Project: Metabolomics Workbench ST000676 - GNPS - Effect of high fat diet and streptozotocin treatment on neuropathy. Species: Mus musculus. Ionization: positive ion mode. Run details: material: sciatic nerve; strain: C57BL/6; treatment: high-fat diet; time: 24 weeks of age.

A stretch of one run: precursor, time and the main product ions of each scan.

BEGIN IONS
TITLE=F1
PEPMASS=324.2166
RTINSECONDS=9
149.0207 626
205.0821 256
279.0886 58
279.1547 559
324.2123 999
END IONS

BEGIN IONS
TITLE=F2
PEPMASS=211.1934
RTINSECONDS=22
88.1116 999
91.0530 36
109.0975 27
127.0524 40
149.0583 58
151.0745 35
151.1167 32
165.0854 36
169.0988 52
183.1082 20
193.0814 48
193.1178 54
193.1557 38
194.0771 62
194.1434 51
END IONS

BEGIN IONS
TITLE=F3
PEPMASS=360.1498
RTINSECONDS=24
85.0291 45
96.9210 64
98.9165 55
104.1068 70
112.8952 999
114.8924 613
127.0367 62
136.9363 70
145.0487 163
163.0602 149
163.0785 36
179.9792 37
195.9811 39
201.9349 168
203.9314 123
207.9951 40
260.7616 49
260.9283 86
261.9298 135
262.7587 515
262.9254 147
276.8998 180
276.9173 48
277.9050 396
277.9283 32
278.8984 645
278.9536 76
284.8064 53
286.7975 115
302.1364 33
325.1110 153
343.1245 75
343.1350 32
343.2365 46
360.1519 311
END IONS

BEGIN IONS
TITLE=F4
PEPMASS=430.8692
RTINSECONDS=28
136.9405 820
234.9172 977
332.8951 999
333.0045 21
371.1025 29
430.8739 257
END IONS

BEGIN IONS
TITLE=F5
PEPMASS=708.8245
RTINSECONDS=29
166.9521 51
218.9401 81
276.9075 65
316.9194 112
318.9276 182
322.1469 84
323.1090 70
323.1590 141
341.0054 130
346.9354 87
385.0462 77
414.8951 64
423.0091 64
423.0317 48
425.1405 828
427.1430 170
428.1470 73
430.8596 73
444.9871 66
453.1696 999
483.0298 207
483.0639 52
512.8713 177
529.0863 72
580.9937 75
589.1231 95
604.9869 77
610.8625 116
611.0878 174
648.8251 80
648.8654 60
648.9318 239
648.9844 284
649.0148 205
649.1265 180
708.8337 73
END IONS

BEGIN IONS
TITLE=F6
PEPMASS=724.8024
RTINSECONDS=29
338.2389 58
339.1253 68
339.1572 137
341.0132 61
362.9369 94
378.8885 64
378.9129 233
400.9725 74
409.1738 67
416.9295 135
425.0371 85
425.0458 51
425.1351 999
426.1451 179
427.1410 77
438.9832 69
453.1631 298
485.0124 272
498.9358 83
498.9978 175
538.9821 96
566.9233 59
579.9575 79
583.0189 60
620.9313 144
620.9810 103
648.7549 63
662.8419 85
662.9781 64
664.8702 128
664.9126 149
664.9602 401
664.9963 210
665.1069 149
665.1623 85
724.7949 67
END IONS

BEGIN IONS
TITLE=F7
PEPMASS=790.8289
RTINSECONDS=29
387.1786 103
404.2031 65
405.2088 20
453.1607 28
605.5497 999
687.0787 21
END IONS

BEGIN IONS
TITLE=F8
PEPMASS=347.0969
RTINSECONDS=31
120.9662 999
136.9758 24
287.0750 975
312.1822 30
329.2176 31
347.0977 841
END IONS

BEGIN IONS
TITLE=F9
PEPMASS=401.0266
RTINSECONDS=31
119.0504 31
119.0878 19
119.9285 36
122.9272 35
136.9393 709
160.8975 19
174.8948 42
174.9034 20
176.8745 50
218.9433 27
232.0893 23
289.0818 23
302.8979 24
302.9126 42
303.0504 373
303.0949 128
303.1218 70
303.1348 65
306.1163 21
317.1118 67
319.0978 459
327.1214 27
340.8872 36
341.0092 429
341.0699 28
341.0853 34
341.1609 22
341.2651 28
345.1507 97
365.3206 29
369.0936 23
383.1349 30
383.3296 36
384.2007 47
384.2643 18
401.0263 999
END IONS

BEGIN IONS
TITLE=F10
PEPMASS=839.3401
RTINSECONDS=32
425.1349 554
453.1659 999
839.3372 138
END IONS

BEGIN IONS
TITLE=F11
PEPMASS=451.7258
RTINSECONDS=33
229.0018 222
339.0377 108
435.1651 999
END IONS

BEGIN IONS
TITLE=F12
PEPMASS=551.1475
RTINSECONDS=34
453.1670 999
551.1395 124
END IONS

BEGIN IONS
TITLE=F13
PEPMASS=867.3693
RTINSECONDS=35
451.7287 39
453.1660 999
454.0566 48
454.2505 21
454.3941 63
454.7242 27
454.8821 59
867.3683 146
END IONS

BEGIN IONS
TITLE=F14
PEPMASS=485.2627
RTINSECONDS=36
71.0623 349
124.9897 8
133.0836 8
185.0099 9
195.1254 8
219.0341 12
240.1508 14
245.0387 11
283.1793 38
284.1789 18
289.1098 9
305.0695 10
365.0934 10
425.0500 15
425.1154 24
425.1385 102
426.1390 15
440.2019 11
450.3329 12
450.3592 27
468.3755 20
485.2616 999
END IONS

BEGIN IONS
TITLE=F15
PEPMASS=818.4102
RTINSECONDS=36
119.0854 101
135.0800 25
281.1371 56
387.1801 268
404.2067 190
415.2116 999
432.2382 617
818.4108 403
END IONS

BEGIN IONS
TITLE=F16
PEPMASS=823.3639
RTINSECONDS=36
409.1605 254
437.1935 999
453.1682 25
823.3663 431
END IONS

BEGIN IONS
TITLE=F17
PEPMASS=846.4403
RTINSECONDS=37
119.0852 140
135.0800 59
281.1382 144
295.1171 47
397.2014 52
413.8928 25
415.2108 999
432.2372 583
846.4406 205
END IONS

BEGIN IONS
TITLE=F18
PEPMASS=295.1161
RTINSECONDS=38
77.0398 40
91.0518 37
95.0838 36
97.0276 45
105.0685 91
107.0927 22
109.0322 27
119.0887 66
127.0376 69
133.0660 999
149.0267 62
151.0761 73
159.1111 33
162.0911 25
162.1028 22
171.1381 23
179.1413 29
193.1636 24
201.0477 24
204.0942 37
204.1122 34
205.0883 25
222.1184 71
231.2121 49
234.9090 26
241.1900 40
249.2180 40
249.2332 41
259.2036 35
277.1079 133
277.1509 22
277.1799 57
277.2154 467
277.2499 32
278.1835 43
278.1951 22
END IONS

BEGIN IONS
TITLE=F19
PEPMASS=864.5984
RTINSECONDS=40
119.0805 59
281.1299 68
296.1262 84
297.1237 140
297.1417 138
298.1269 94
299.1470 98
415.2096 999
416.2145 757
416.2387 99
417.1955 243
417.2215 260
431.2057 236
432.2039 186
432.2379 774
433.2470 448
434.2439 384
437.1889 88
448.2294 218
449.2346 212
449.2555 166
450.1535 52
450.1780 69
450.2471 517
450.2830 138
453.1576 455
453.1814 110
453.2056 69
454.1685 277
478.1751 53
679.5661 127
689.6150 71
689.6541 128
804.3292 192
804.9512 138
864.5959 625
END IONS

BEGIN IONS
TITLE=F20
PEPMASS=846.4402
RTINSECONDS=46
119.0856 100
135.0804 33
281.1380 93
295.1163 23
397.2004 28
415.2100 999
432.2366 327
846.4390 146
END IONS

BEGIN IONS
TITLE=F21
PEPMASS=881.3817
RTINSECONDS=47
453.1664 296
467.1817 999
881.3844 320
END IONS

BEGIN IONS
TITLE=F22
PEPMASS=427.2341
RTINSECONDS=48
59.0629 200
159.0811 5
284.1797 7
410.2916 7
410.3129 8
427.2340 999
END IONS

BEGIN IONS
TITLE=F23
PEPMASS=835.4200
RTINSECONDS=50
287.1443 22
419.1824 21
420.1914 25
421.2200 999
437.1939 142
835.4215 689
END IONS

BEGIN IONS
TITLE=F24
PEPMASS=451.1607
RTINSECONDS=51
83.0496 7
98.9846 5
117.0135 8
119.0863 14
120.0919 7
147.0212 10
165.0288 21
175.0138 40
181.0281 6
231.0746 9
275.0714 26
313.1223 8
321.0242 24
331.1300 180
337.1309 5
339.0369 19
369.1807 5
377.0877 67
387.1905 76
391.1668 25
391.3017 7
395.1026 188
433.1534 87
433.8761 6
433.9009 6
434.1780 34
451.1633 999
END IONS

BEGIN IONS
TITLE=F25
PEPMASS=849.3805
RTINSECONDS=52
415.2108 65
416.2131 140
417.2165 143
418.2202 63
432.2383 26
433.2406 45
434.2453 50
435.1614 999
435.2449 30
437.1919 406
453.1654 90
849.3715 460
END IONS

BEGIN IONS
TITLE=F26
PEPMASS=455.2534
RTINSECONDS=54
59.0634 463
453.7283 24
455.2523 999
END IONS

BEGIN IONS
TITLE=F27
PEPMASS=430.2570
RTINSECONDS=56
83.0475 14
88.0775 19
88.1129 245
105.0705 15
115.0768 39
119.0840 51
120.0886 15
133.0653 651
133.1038 23
134.1055 18
135.0779 17
199.1138 15
251.1269 556
251.1590 16
255.0644 17
263.1263 67
279.1221 182
283.0635 15
370.1830 23
385.1975 150
395.1838 49
395.2622 16
413.1948 429
430.2561 999
END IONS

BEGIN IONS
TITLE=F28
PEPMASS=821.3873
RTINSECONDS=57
407.1812 861
423.1582 35
437.1907 999
453.1658 92
479.2368 145
821.3871 614
END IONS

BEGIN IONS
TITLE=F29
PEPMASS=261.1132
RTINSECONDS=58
54.9894 12
55.0575 25
69.0334 50
83.0536 55
83.0837 14
91.0534 15
95.0883 10
98.9754 227
99.9800 32
105.0677 32
111.0432 44
133.0629 162
133.0735 40
140.0040 117
141.0022 34
141.0076 13
141.0378 75
151.0864 26
158.9617 13
158.9962 138
159.0341 66
159.9991 53
160.0291 10
160.0395 33
173.1362 31
187.1414 14
200.0240 67
201.0251 52
220.0611 63
226.1112 24
229.1200 24
243.1685 45
243.1917 41
244.1181 25
244.1953 25
261.1117 999
END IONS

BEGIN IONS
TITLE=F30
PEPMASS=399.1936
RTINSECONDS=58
83.0511 31
119.0853 253
120.0871 25
129.0702 25
133.0652 23
135.0802 23
175.0139 42
175.0582 26
227.0455 97
231.0799 27
235.1454 52
256.9648 37
263.1272 20
265.1368 22
283.1026 26
287.0678 184
299.1460 23
317.1142 100
338.9618 46
338.9757 19
339.2171 39
343.1296 954
399.1961 999
END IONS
